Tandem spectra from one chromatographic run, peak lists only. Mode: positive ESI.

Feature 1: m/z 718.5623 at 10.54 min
# Product m/z	I
184.073	999
264.269	117
577.519	114
718.572	97
578.520	84
698.554	64
185.075	47
715.525	46
716.566	39
252.269	37

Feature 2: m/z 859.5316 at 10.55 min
# Product m/z	I
599.500	999
184.073	391
856.583	373
600.504	354
857.582	319
313.271	282
283.020	230
601.516	220
207.997	171
797.519	157

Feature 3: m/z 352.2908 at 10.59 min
# Product m/z	I
264.268	999
184.073	820
343.286	406
343.790	102
265.275	95
266.292	95
256.264	82
125.000	70
186.079	70
239.236	62

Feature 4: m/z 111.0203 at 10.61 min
# Product m/z	I
97.010	999
88.004	645
109.021	568
106.012	272
102.954	186
80.001	177
107.012	173
96.991	159
87.007	136
100.011	127

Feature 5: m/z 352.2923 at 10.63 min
# Product m/z	I
184.073	999
264.269	590
343.288	300
265.277	94
343.782	86
124.998	80
185.074	61
315.256	39
239.241	38
316.111	38

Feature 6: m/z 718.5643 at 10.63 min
# Product m/z	I
184.074	999
577.517	168
718.572	111
698.561	73
264.271	66
536.505	60
185.074	50
125.001	41
265.280	37
578.523	34

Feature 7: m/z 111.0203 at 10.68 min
# Product m/z	I
106.016	999
97.009	596
100.011	298
98.008	256
96.010	235
106.847	118
107.002	118
78.999	97

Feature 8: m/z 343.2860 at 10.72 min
# Product m/z	I
184.075	999
264.265	893
341.273	135
208.212	122
185.068	113
301.244	97
81.069	94
341.201	88
288.169	75
183.844	72

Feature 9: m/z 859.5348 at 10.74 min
# Product m/z	I
599.500	999
600.506	829
856.578	761
857.583	512
184.074	381
207.997	321
859.529	270
146.981	264
313.276	254
601.519	248

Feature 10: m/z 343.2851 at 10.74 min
# Product m/z	I
184.074	999
264.268	522
343.288	303
265.271	263
125.001	179
322.212	107
82.077	95
341.266	90
325.229	81
90.978	78

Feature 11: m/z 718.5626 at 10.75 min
# Product m/z	I
184.073	999
264.268	167
577.521	148
718.573	125
698.556	82
578.526	69
536.491	67
125.001	65
716.560	50
699.563	41

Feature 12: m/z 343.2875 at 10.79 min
# Product m/z	I
184.074	999
264.270	575
265.274	248
277.146	158
301.734	146
125.001	128
343.290	120
341.362	113
239.230	105
256.254	101

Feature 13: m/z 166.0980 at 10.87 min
# Product m/z	I
166.099	999
124.087	767
125.080	266
123.089	128
149.109	70
138.105	61
156.960	58
126.061	52
149.021	43

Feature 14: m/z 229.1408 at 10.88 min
# Product m/z	I
149.071	999
211.123	852
216.136	793
123.094	735
134.950	735
165.062	706
125.110	676
163.964	529

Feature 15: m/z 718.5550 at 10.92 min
# Product m/z	I
184.073	999
577.516	181
578.526	141
359.267	45
339.287	36
185.075	31
574.488	28
716.499	28
538.040	27
579.529	26

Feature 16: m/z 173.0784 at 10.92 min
# Product m/z	I
173.079	999
130.061	186
146.069	89
155.956	67
131.044	57

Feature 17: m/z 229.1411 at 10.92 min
# Product m/z	I
229.139	999
163.961	190
211.128	116
130.080	101
171.169	93
189.112	93
187.967	86
169.078	78
188.119	78
213.049	71

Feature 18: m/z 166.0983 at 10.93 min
# Product m/z	I
166.098	999
124.090	256
121.964	66
126.103	61
125.071	52

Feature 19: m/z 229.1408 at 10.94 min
# Product m/z	I
229.140	999
190.092	68
172.085	64
148.087	52
184.993	41
204.993	39
108.045	37
189.107	29

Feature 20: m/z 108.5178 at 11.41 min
# Product m/z	I
98.014	999
97.010	526
100.012	508

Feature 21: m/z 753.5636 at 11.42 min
# Product m/z	I
184.073	999
361.274	262
750.537	185
146.982	167
753.563	145
613.555	135
573.484	82
697.473	82
392.293	78
751.545	70

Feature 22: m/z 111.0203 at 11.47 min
# Product m/z	I
97.010	999
88.004	922
78.999	468
106.015	396
100.011	352
109.021	169
89.003	159
93.000	154
96.010	154
100.084	140

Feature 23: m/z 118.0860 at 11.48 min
# Product m/z	I
118.086	999
96.941	84

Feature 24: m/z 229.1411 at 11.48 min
# Product m/z	I
229.142	999
142.990	94
145.955	92
212.134	49
90.975	40
159.044	40
163.965	38
181.972	38
137.979	36
190.123	32

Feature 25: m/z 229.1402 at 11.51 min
# Product m/z	I
229.140	999
148.087	121
119.974	103
129.969	103
144.057	100
124.085	90
147.092	86
163.967	76
202.102	76
131.969	69

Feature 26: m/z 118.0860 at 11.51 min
# Product m/z	I
118.087	999
96.515	47

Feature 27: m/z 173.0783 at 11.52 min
# Product m/z	I
173.078	999
130.060	312
86.095	82
125.965	62
133.930	57
117.963	55
107.895	50
149.936	42

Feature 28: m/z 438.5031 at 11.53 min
# Product m/z	I
438.503	999
344.127	23
393.724	23
340.313	22
169.057	21
157.104	19
188.106	19
174.024	18
195.102	18
257.042	18

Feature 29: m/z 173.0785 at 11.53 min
# Product m/z	I
173.077	999
156.993	103
113.070	75
144.083	66
130.061	63

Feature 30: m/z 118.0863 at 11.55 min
# Product m/z	I
118.085	999
100.036	55

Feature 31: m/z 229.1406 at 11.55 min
# Product m/z	I
229.143	999
145.952	122
187.089	93
97.106	91
177.073	80
148.087	78
219.178	78
195.077	65
190.115	62
163.963	60

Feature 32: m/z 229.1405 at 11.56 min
# Product m/z	I
229.140	999
145.961	102
186.983	85
165.959	68
131.071	63
192.070	58
119.965	51
148.090	51
189.140	44

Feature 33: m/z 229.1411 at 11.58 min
# Product m/z	I
229.140	999
211.143	74
156.990	64
189.109	49
152.108	45
136.957	40
187.100	38
190.099	34
163.965	25

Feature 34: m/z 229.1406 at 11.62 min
# Product m/z	I
229.140	999
149.081	141
168.067	73
187.128	64
119.971	53
187.024	53
187.099	48
187.981	48
148.085	42
172.079	37

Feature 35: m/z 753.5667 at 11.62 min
# Product m/z	I
184.073	999
750.534	144
753.565	122
361.272	119
697.482	75
611.534	67
751.536	51
392.293	49
386.278	48
613.550	45

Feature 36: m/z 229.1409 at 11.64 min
# Product m/z	I
229.141	999
142.993	106
119.973	90
211.119	81
189.111	73
91.982	62
78.931	54
105.033	50
188.975	50
170.070	44

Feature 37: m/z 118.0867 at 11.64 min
# Product m/z	I
118.086	999
100.078	94

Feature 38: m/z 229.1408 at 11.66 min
# Product m/z	I
229.139	999
163.971	121
94.946	88
188.989	85
124.086	83
153.137	75
148.108	65
149.072	65
182.977	54
190.078	44

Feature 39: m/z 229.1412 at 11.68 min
# Product m/z	I
229.141	999
190.100	107
121.077	96
144.991	82
163.961	62
205.989	62
165.069	57
198.962	57
211.125	55
118.967	50

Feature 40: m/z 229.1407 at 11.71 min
# Product m/z	I
229.140	999
148.084	105
120.978	80
145.982	63
187.055	59
187.954	59
111.071	58
211.097	54
119.975	52
181.975	51

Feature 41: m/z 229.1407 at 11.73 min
# Product m/z	I
229.139	999
189.114	108
149.071	78
119.063	76
163.961	64
161.021	57
185.893	51
181.978	49
211.124	49
183.974	47

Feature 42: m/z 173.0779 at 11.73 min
# Product m/z	I
173.078	999
130.058	109
131.083	64
131.062	61
155.062	58
87.043	48

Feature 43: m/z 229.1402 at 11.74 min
# Product m/z	I
229.142	999
163.967	102
188.098	97
123.076	78
187.102	76
155.974	73
171.090	73
165.059	68
150.069	63
211.131	63

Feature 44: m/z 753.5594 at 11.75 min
# Product m/z	I
184.073	999
361.274	311
750.543	244
146.983	178
609.518	156
753.564	153
751.547	150
392.297	144
611.539	113
697.473	110

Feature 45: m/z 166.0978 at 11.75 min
# Product m/z	I
166.100	999
124.087	760
125.089	305
148.091	177
126.057	139
109.081	116
83.058	96
149.074	96
121.063	89
126.974	81

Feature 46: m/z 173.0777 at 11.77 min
# Product m/z	I
173.077	999
130.062	89

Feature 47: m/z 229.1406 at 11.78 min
# Product m/z	I
229.139	999
181.976	130
153.138	103
145.955	88
119.975	86
211.125	73
189.115	71
145.091	63
189.089	59
148.091	55

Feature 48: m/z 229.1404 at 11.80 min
# Product m/z	I
229.140	999
145.953	112
189.115	80
213.100	59
163.969	58
158.963	56
211.130	51
150.955	49
101.079	47
174.094	42

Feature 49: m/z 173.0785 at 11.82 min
# Product m/z	I
173.078	999
130.061	159
100.075	39

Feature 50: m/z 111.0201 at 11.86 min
# Product m/z	I
106.015	999
97.010	676
107.011	259
109.017	235
79.002	206
89.002	206
111.022	206
87.006	188
100.017	165
98.007	159

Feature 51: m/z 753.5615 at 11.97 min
# Product m/z	I
184.073	999
750.538	424
751.550	336
609.527	310
361.273	159
611.537	157
753.561	141
392.294	134
613.561	131
610.531	117

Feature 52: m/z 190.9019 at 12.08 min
# Product m/z	I
181.007	999
84.043	742
123.972	685
125.071	628
150.101	628
172.086	628
167.962	571
134.080	542
146.912	514
147.014	514

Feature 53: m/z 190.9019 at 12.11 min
# Product m/z	I
125.072	999
148.087	941
149.043	455
149.079	397
150.060	353
165.104	309
122.979	294
149.061	294
161.101	294
179.983	294

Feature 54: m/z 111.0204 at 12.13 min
# Product m/z	I
88.005	999
97.008	853
106.013	584
100.017	545
109.021	522
98.005	492
88.027	223

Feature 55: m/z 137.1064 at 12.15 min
# Product m/z	I
137.106	999
118.970	128
79.017	119
109.074	77

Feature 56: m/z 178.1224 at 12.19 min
# Product m/z	I
178.120	999
106.091	161
136.118	88
137.105	73

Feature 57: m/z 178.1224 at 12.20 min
# Product m/z	I
178.121	999
119.048	205
136.084	110
117.978	79
161.113	75
149.113	67
147.815	51

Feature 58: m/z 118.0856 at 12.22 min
# Product m/z	I
118.088	999
100.967	174
93.961	92

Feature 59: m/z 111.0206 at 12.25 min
# Product m/z	I
97.010	999
106.013	544
88.006	511
109.017	294
89.003	244
99.088	189
83.998	178
100.010	144

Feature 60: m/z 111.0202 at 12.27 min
# Product m/z	I
97.009	999
88.004	326
106.017	274
111.021	237
99.012	89
105.947	70
108.850	44

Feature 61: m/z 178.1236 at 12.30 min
# Product m/z	I
178.120	999
101.003	185
119.048	185
138.108	123
120.051	107
159.055	103
155.935	86

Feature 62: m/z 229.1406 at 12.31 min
# Product m/z	I
229.140	999
186.979	113
189.112	88
163.964	84
119.971	72
184.886	68
181.975	50
137.025	46
146.099	44
188.073	44

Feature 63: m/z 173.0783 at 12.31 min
# Product m/z	I
173.078	999
130.063	214
94.069	52
154.121	44
130.028	37

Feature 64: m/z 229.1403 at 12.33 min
# Product m/z	I
229.139	999
163.966	106
211.134	53
149.069	44
211.075	42
199.096	41
142.978	39
134.072	38
186.985	38
213.111	38

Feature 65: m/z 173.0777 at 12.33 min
# Product m/z	I
173.078	999
130.061	247
78.013	67
127.083	60
131.083	47

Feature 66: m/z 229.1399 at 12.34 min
# Product m/z	I
229.141	999
148.084	111
163.960	97
186.976	55
204.989	51
119.975	44
142.994	40
227.127	37
190.134	35
120.952	31

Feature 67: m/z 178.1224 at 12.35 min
# Product m/z	I
178.120	999
120.055	123
118.974	93
155.943	85
135.075	77
91.057	66
119.048	66
132.072	66
151.049	66

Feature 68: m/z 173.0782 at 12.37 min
# Product m/z	I
173.078	999
130.064	86
129.840	67
140.951	47
98.104	30
133.928	30

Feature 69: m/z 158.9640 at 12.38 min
# Product m/z	I
90.976	999
90.957	165
114.075	83
133.971	66
129.037	63
158.967	52

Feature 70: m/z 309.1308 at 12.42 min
# Product m/z	I
309.132	999
173.044	101
124.074	97
240.079	94
146.073	84
208.067	84
307.150	80
249.105	74
293.207	70
238.054	64

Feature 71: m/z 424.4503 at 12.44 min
# Product m/z	I
424.452	999
172.169	48
422.238	34
385.029	33
394.440	30
198.091	29
321.137	29
354.387	29
400.290	29
249.210	24

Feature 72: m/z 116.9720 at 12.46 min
# Product m/z	I
116.972	999
92.947	90

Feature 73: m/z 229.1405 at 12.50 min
# Product m/z	I
229.141	999
163.966	179
186.980	134
119.976	132
145.956	66
164.973	41
211.127	39
90.987	37
181.973	33
117.960	31

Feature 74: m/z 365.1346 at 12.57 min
# Product m/z	I
365.133	999
334.671	102
226.949	96
363.216	89
109.030	86
322.971	86
321.899	83
347.185	83
259.128	80
317.125	80

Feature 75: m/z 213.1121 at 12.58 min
# Product m/z	I
213.112	999
213.146	462
212.117	140
212.163	137
211.960	88
212.187	52

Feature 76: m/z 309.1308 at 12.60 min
# Product m/z	I
309.135	999
307.187	158
90.978	136
291.159	136
124.090	129
225.961	100
80.064	94
201.015	94
96.994	87
172.060	74

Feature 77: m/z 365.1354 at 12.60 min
# Product m/z	I
365.134	999
363.169	118
350.227	106
336.949	85
90.982	77
295.122	77
163.073	74
251.161	68
254.864	65
264.274	59

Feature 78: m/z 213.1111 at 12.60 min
# Product m/z	I
213.112	999
172.077	77
142.924	61
161.999	59
122.097	53

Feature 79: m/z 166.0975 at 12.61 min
# Product m/z	I
166.099	999
124.085	278
125.094	114
122.077	71
83.056	53
123.096	44
121.968	40
126.072	38
162.996	35
120.964	33

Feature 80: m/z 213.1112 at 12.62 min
# Product m/z	I
213.113	999
173.090	71
150.906	57
109.075	54
184.075	54
113.095	52
188.926	52
199.092	50
153.100	36

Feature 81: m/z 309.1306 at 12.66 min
# Product m/z	I
309.130	999
274.093	183
197.070	120
121.030	117
142.057	109
140.975	93
157.017	93
292.100	89
238.923	86
82.945	82

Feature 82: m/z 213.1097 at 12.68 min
# Product m/z	I
213.113	999
130.087	177
171.028	147
119.062	80
129.047	77
144.083	77
173.096	71
184.161	71
171.085	68
162.945	65

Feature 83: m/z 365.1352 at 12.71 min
# Product m/z	I
365.138	999
90.977	155
226.956	133
363.182	121
162.998	93
184.889	91
348.998	89
352.781	69
212.052	66
229.996	64

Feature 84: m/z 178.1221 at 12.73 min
# Product m/z	I
178.125	999
119.047	157
84.865	104
97.076	104
171.949	78
83.062	75
147.045	75
101.001	65
119.084	65
122.071	62

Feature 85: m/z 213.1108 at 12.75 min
# Product m/z	I
213.112	999
125.075	103
156.132	80
104.938	56
130.065	56
153.101	56
173.097	40

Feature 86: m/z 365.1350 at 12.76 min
# Product m/z	I
365.138	999
363.155	193
90.975	187
300.821	110
355.280	110
219.138	104
319.197	95
179.095	92
349.158	83
219.055	74

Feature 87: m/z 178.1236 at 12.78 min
# Product m/z	I
178.121	999
119.049	140
137.108	117
161.112	67
123.089	62
163.112	55
136.085	48
152.114	41
135.923	39

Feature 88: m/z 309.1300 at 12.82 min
# Product m/z	I
309.132	999
80.947	160
226.957	105
154.049	86
263.080	83
82.944	80
274.090	77
137.135	75
238.153	75
307.308	72

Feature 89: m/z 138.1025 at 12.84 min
# Product m/z	I
138.104	999
80.947	86
120.055	79

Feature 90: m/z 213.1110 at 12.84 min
# Product m/z	I
213.114	999
173.102	108
131.026	97
174.100	80
85.041	77
128.049	65
172.072	57
160.051	51

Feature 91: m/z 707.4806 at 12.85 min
# Product m/z	I
639.496	999
184.072	490
640.497	435
704.577	202
705.569	106
641.499	95
185.078	82
705.477	57
705.797	49
686.188	45

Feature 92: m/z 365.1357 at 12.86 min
# Product m/z	I
365.135	999
158.960	160
363.164	160
298.911	111
227.959	102
241.111	102
164.122	93
236.090	93
143.000	89
230.985	89

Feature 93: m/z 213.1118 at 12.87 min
# Product m/z	I
213.115	999
174.102	135
130.090	125
159.090	90
198.084	90
122.079	77
173.110	74
124.039	70
195.091	70

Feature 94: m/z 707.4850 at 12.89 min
# Product m/z	I
639.497	999
640.498	372
184.072	198
641.500	127
705.473	82
704.474	54
186.119	51
704.593	44
707.480	39
705.587	37

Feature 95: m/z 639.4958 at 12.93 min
# Product m/z	I
639.496	999
101.073	71
359.255	59
636.717	37
165.892	32
482.531	31
337.273	29
360.257	28
137.009	27
637.394	27

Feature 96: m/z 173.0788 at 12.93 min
# Product m/z	I
173.079	999
130.065	163
154.981	96
151.940	87
89.939	39

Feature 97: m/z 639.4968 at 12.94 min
# Product m/z	I
639.495	999
101.071	207
282.277	33
359.261	24
102.075	22
186.125	22
637.479	20
254.298	20
629.438	19
390.295	18

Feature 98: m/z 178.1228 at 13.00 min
# Product m/z	I
119.047	999
137.922	458
152.036	377
138.127	278
138.083	254
101.004	229
121.075	188
160.041	188
97.071	172
136.086	98

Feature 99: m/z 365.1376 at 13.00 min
# Product m/z	I
365.140	999
202.069	116
158.959	103
218.927	98
179.070	83
335.190	81
105.033	70
282.106	70
97.065	68
149.016	68

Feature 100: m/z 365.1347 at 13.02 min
# Product m/z	I
365.134	999
158.959	176
326.350	105
226.943	99
87.974	86
363.220	80
154.085	77
90.975	71
211.005	68
338.972	62

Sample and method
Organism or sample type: Mus musculus
Instrument: maXis
Data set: CalTech murine model autism study
Keywords: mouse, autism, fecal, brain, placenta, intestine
